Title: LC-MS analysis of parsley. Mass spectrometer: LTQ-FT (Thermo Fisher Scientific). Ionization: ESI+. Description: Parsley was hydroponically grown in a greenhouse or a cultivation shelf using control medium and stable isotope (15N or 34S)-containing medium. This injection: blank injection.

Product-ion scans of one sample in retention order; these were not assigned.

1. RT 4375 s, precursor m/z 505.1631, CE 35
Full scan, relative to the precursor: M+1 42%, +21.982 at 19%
Mass;Rel. Int.
254.1532;999
488.2656;971
253.0499;506
487.3718;312
443.1634;175
386.2396;133
316.2794;131
363.3554;101
415.1898;93
254.8409;84
406.3732;83
460.4581;77
412.4204;72
256.2166;71
446.2216;71
185.2349;70
498.2093;69
459.2626;62
313.1460;59
478.4306;58
470.0848;54
462.9380;51
489.3759;47
291.1167;46
293.2306;45
364.2646;45
476.4160;44
323.2171;43
465.2498;41
331.3127;41
445.2184;40
426.0381;38
436.1574;37
369.2284;36
404.4015;35
300.3166;35

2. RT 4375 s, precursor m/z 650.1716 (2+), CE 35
Mass;Rel. Int.
524.2160;999
398.0397;85
604.1644;10
352.0319;10

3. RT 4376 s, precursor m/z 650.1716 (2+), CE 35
Mass;Rel. Int.
524.1119;999
398.1627;158
397.4929;40
604.1630;25
352.0922;22
631.3552;16

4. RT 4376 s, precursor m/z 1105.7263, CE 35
Mass;Rel. Int.
980.9480;999
934.2083;951
1088.1272;933
853.9205;826
891.3993;707
852.2471;539
1049.5222;467
1086.9822;429

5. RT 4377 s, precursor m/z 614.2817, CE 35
Mass;Rel. Int.
596.0909;999
568.0880;412
361.9984;367
252.9516;316
487.6636;227
596.7442;191
605.6366;158
586.1556;140
587.1559;136
488.8365;130
311.1425;129
553.4927;128
587.7775;128
475.3536;124
329.9374;115
420.8663;107
505.5251;99
496.4880;99
595.4525;96
344.2161;92
439.0073;90
319.2897;84
315.1992;83
584.3133;83
511.9902;81
572.3118;77
464.5230;75
581.7225;73
374.0476;70
462.8997;69
566.9105;69
396.4262;64
538.1290;63
556.7861;63
599.3398;61
480.1973;61

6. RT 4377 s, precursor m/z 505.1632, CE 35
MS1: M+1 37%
Mass;Rel. Int.
254.0849;999
253.0926;796
488.4846;734
487.5252;535
373.0462;184
380.4683;153
446.5477;141
379.8226;125
447.2964;122
460.0890;120
478.0079;110
459.4286;107
461.3618;99
266.1696;96
445.4021;96
307.0894;93
464.8144;88
489.4048;80
313.3298;71
428.5248;69
177.0895;62
406.3144;60
475.4037;58
426.8024;57
463.2942;56
295.1880;53
493.7900;50
369.1650;47
323.2376;44
490.2713;43
356.2464;41
252.0025;36
320.1209;33
491.8114;32
440.9723;32
359.1714;31

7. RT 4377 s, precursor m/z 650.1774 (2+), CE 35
Mass;Rel. Int.
524.1935;999
398.0141;202
603.9376;29
352.0895;17
631.5399;10

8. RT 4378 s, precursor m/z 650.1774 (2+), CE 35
Mass;Rel. Int.
524.1844;999
398.0651;118
604.0699;15
352.1340;12

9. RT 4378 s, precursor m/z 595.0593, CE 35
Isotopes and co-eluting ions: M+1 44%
Mass;Rel. Int.
343.0553;999
342.2830;98
360.7996;74
307.0038;41
360.0162;31
341.0291;19
383.9869;13
324.8433;10

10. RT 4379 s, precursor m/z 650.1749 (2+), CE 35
Mass;Rel. Int.
524.1868;999
398.0214;369
604.2292;36
352.1342;34

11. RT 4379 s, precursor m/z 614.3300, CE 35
Mass;Rel. Int.
596.4267;999
595.7869;578
487.5173;520
568.2779;426
556.7142;359
569.2527;351
253.2366;278
466.2650;265
572.9279;258
286.2989;220
551.0193;220
587.7567;216
451.3211;199
377.7379;148
612.0977;145
379.7560;142
365.2639;142
344.1759;135
297.3162;133
600.6343;129
315.3506;125
606.0008;123
291.1520;116
583.2411;113
539.4940;113
412.2288;111
541.6548;107
525.8911;103
252.0721;102
567.3566;99
555.2572;89
517.6005;89
368.1389;88
546.3316;87
597.4149;86
586.8674;86

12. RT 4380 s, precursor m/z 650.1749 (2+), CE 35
Mass;Rel. Int.
524.1661;999
398.0333;93
604.1345;11
352.1333;11

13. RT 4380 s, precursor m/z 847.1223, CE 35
Mass;Rel. Int.
595.1361;999
594.1238;452
596.2068;360
720.6548;44
801.1479;39
722.0121;38
828.5799;30
711.9146;27
671.7444;26
763.0494;23
826.6644;22
743.0333;20
827.9631;17
343.0605;15
824.1934;12
576.3361;11
602.3537;11

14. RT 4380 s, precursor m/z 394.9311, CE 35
Mass;Rel. Int.
377.2989;999
354.1359;532
353.0753;468
376.2017;167
349.1461;123
347.2834;49
351.0139;39
348.2120;32
253.1690;31
300.2260;30
283.3051;30
325.3685;25
266.7157;23
265.1906;22
371.2429;22
278.2953;21
235.2094;20
336.2191;19
359.2000;19
285.1464;18
185.1127;17
280.0664;16
363.2135;16
218.1548;15
176.2026;15
297.2404;14
334.2761;13
332.9486;13
255.2401;12
385.6526;11
236.0154;11
195.2009;11
155.1021;10
239.8416;10
222.9450;10

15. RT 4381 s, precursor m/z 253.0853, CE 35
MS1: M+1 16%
Mass;Rel. Int.
150.9806;999
253.0815;444
238.0767;170
129.0471;101
197.1372;84
225.1644;82
152.0000;73
179.1313;37
167.0260;29
169.0282;28
185.1685;20
239.1305;20
224.1127;19
178.2118;18
157.1900;18
103.0544;13
226.2517;13
211.1985;12
153.9750;12
182.2126;11
182.9546;10

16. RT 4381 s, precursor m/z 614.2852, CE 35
Mass;Rel. Int.
487.7343;999
596.0588;850
590.5240;589
344.1567;445
568.1323;391
486.9293;325
586.2192;303
253.1949;284
570.1111;206
551.5892;191
361.3707;173
558.8292;172
587.2002;149
597.0474;148
539.3903;141
540.9540;132
367.2217;128
362.1931;124
325.3725;124
471.4825;122
252.2114;122
444.8301;122
379.9698;109
547.0150;94
553.6321;91
569.2660;90
481.3121;87
345.1694;82
488.6891;77
255.2516;76
478.4609;75
441.2754;73
578.4293;72
522.1472;68
509.8863;67
583.1448;63

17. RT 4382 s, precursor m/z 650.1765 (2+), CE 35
Mass;Rel. Int.
524.3541;999
398.0561;100
399.0367;29
525.2877;13
604.0129;12
352.0948;10

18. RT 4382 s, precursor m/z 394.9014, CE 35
Mass;Rel. Int.
353.0637;999
377.4268;975
354.0584;779
301.2925;61
283.3122;56
319.2843;53
349.0020;52
335.2648;44
366.2538;35
375.7439;34
367.1598;33
197.7770;31
334.2042;30
358.2638;29
309.1721;29
279.2982;27
148.9682;27
274.8101;25
329.9910;24
360.3412;24
239.1780;23
263.2442;22
359.3452;21
349.9867;21
278.3407;19
295.2583;19
300.3636;18
386.4026;18
306.9407;18
338.3672;18
286.0465;18
293.3678;18
369.8520;17
336.0457;17
351.7648;16
339.3335;15

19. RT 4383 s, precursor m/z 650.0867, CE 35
Mass;Rel. Int.
398.0092;999
524.1822;664
604.1177;118
352.0597;114
308.0280;39
622.0554;29
603.5129;23
326.0619;20
396.1768;18

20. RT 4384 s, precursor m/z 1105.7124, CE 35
Mass;Rel. Int.
978.8265;999
792.3961;857
807.4277;656
1086.9285;604
1060.7144;418
599.9739;356

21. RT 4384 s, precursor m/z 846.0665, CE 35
Mass;Rel. Int.
595.1825;999
594.0765;191
719.2619;132
593.1122;67
719.9559;42
790.1672;28
342.9476;25
768.1147;16
822.8367;15
627.6159;13
721.4150;13
823.7822;12
827.5289;10

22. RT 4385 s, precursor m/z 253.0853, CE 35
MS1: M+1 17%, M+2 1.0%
Mass;Rel. Int.
151.0487;999
238.0884;107
128.9099;97
225.0860;84
239.1584;42
152.0092;36
197.1166;30
167.1012;29
178.9425;25
103.0438;25
226.0109;20
165.8308;18
184.9934;17
178.0475;17
210.0597;16
209.1623;14
207.2553;11
118.9662;10
190.0343;10

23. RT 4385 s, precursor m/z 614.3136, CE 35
Mass;Rel. Int.
487.3813;999
253.0320;345
596.3718;282
591.2266;219
568.1570;214
595.6434;211
488.2914;170
590.4798;163
362.2068;162
597.1552;153
480.0851;137
587.2613;136
489.0842;128
344.1662;109
497.4355;90
361.1655;89
599.1177;77
479.0950;74
569.5460;67
507.8400;67
600.2404;61
558.7628;47
433.3095;47
468.4938;46
252.1830;43
533.5223;43
585.8185;40
363.0629;40
365.4338;35
254.1958;35
498.0936;33
490.3170;33
559.6370;32
605.4888;31
504.5236;30
379.4681;30

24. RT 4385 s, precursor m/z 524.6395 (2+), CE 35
Mass;Rel. Int.
398.3492;999
399.2211;35
418.3019;31
406.8109;19
408.6602;17
407.7295;11
412.4340;10

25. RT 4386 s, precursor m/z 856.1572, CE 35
Mass;Rel. Int.
605.0441;999
353.0322;163
604.0209;130
306.9850;34
308.9923;24
602.9927;18
621.7857;16
729.4812;12
352.1707;11
350.8730;10

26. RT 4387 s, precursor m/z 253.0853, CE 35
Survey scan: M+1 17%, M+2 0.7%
Mass;Rel. Int.
150.9944;999
151.9866;234
238.1155;232
129.0188;81
185.1291;70
251.0825;63
198.0982;60
226.0910;56
239.1817;47
167.1901;37
197.1122;36
225.0680;32
167.9997;27

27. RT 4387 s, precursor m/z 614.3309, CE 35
Mass;Rel. Int.
487.4799;999
253.1039;301
595.7895;285
480.2527;153
343.9528;140
362.0640;138
568.1440;129
596.8214;124
590.7203;122
605.3237;99
472.5150;97
498.6683;93
499.5297;92
497.3353;85
591.9291;74
479.5507;73
464.6814;63
585.4433;62
583.3475;59
470.5413;57
600.3642;55
345.0626;54
557.5850;52
586.7313;52
604.5910;51
593.0433;50
524.3655;46
567.0557;44
226.1192;41
254.1433;39
362.9528;39
484.1439;37
558.5786;36
473.1307;36
541.2879;36
602.2761;36

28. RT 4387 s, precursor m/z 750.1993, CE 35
Mass;Rel. Int.
732.0027;999
654.2050;598
741.8442;565
498.0317;512
623.6558;474
253.2819;399
615.8708;286
726.8204;270
732.8914;264
557.1968;215
624.8663;200
529.2640;197
697.5677;192
720.3318;182
666.2162;179
667.9403;176
598.3016;163
671.4637;161
350.9490;155
706.3648;149
454.4141;147
704.2758;130
480.1995;120
376.0234;118
713.2872;117
553.3334;116
500.7126;111
723.1855;107
449.4365;91
672.1733;82
728.1442;73
743.4584;72
494.2635;64
497.0270;64
660.1025;61
618.5176;61

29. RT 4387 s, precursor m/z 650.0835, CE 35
Mass;Rel. Int.
398.0490;999
524.0873;636
352.0330;129
604.1074;127
308.1078;50
621.9995;38
326.1133;16
603.2131;14
293.0252;12
396.0423;11

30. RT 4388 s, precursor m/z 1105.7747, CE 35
Mass;Rel. Int.
858.5281;999
715.1690;615
852.3790;557
815.0327;523
853.3773;273
1087.8362;204

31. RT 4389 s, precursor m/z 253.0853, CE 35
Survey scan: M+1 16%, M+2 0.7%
Mass;Rel. Int.
150.9896;999
151.8942;323
196.9750;180
238.0314;180
129.0638;141
239.1943;113
103.0380;106
225.1608;65
186.1049;51
130.1287;49
182.1050;35
211.0366;31
226.2462;27
140.8878;27
158.0880;26
251.1827;25
123.0416;24
155.1371;23

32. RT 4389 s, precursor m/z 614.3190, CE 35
Mass;Rel. Int.
595.8145;999
344.0733;683
567.9671;630
480.0903;412
596.6658;335
487.2892;293
362.0447;284
368.9960;246
568.9668;208
253.0647;205
361.1073;202
363.1964;200
605.3398;178
487.9375;175
570.1997;140
586.1795;127
569.5913;117
443.9998;114
345.1537;102
557.1544;91
555.6568;86
335.3649;82
587.2889;76
237.1048;75
458.2718;73
531.2333;73
533.5471;73
540.8264;72
445.7348;71
558.3542;68
468.1984;68
342.7939;66
579.1042;65
497.0885;65
385.3659;65
290.9352;60

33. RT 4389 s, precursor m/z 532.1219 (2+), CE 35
Mass;Rel. Int.
406.0897;999
406.7134;40
425.9295;15
253.1015;15

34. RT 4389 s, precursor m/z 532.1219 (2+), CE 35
Mass;Rel. Int.
406.1059;999
406.8341;421
253.1414;14
425.9386;13
426.6743;11

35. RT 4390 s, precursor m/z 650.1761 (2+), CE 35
Mass;Rel. Int.
524.3572;999
398.0612;102
399.2101;18
603.9046;12
352.0507;11
525.2720;10

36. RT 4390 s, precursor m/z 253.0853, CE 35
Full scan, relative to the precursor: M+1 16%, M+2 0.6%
Mass;Rel. Int.
150.9687;999
151.9715;420
129.1447;156
237.9668;136
197.1629;111
225.0075;66
167.0654;56
130.9525;52
226.1994;42
198.2506;37
166.0476;37
170.1471;33
239.0916;31
185.2324;25

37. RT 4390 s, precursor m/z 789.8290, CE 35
Mass;Rel. Int.
663.2063;999
716.8223;403
766.3751;367
704.8616;290
683.5867;233
772.4208;170
653.3705;170
366.2288;164
691.2280;155
744.4533;140
771.1705;128
543.0529;125
728.8339;120
571.4366;108
632.0635;107
253.1796;102
633.0440;101
385.3131;100
503.6052;96
746.3585;92
454.0217;92
366.9910;90
663.9921;90
537.8730;89
441.1844;85
781.0681;84
551.6276;80
713.7919;75
760.5484;75
516.7342;66
325.2974;58
394.7322;58
718.6429;57
413.5000;52
585.7493;51
335.1360;48

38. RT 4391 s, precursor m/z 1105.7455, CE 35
Mass;Rel. Int.
855.2693;999
934.4738;719
853.0314;693
1038.0962;657
871.8177;261
736.9194;243

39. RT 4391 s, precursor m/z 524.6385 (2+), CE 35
Mass;Rel. Int.
398.3746;999
399.2703;41
418.6283;25
406.7147;23
407.7103;21
408.8182;12

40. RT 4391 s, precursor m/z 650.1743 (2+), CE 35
Mass;Rel. Int.
524.3174;999
398.0565;87
399.1146;18
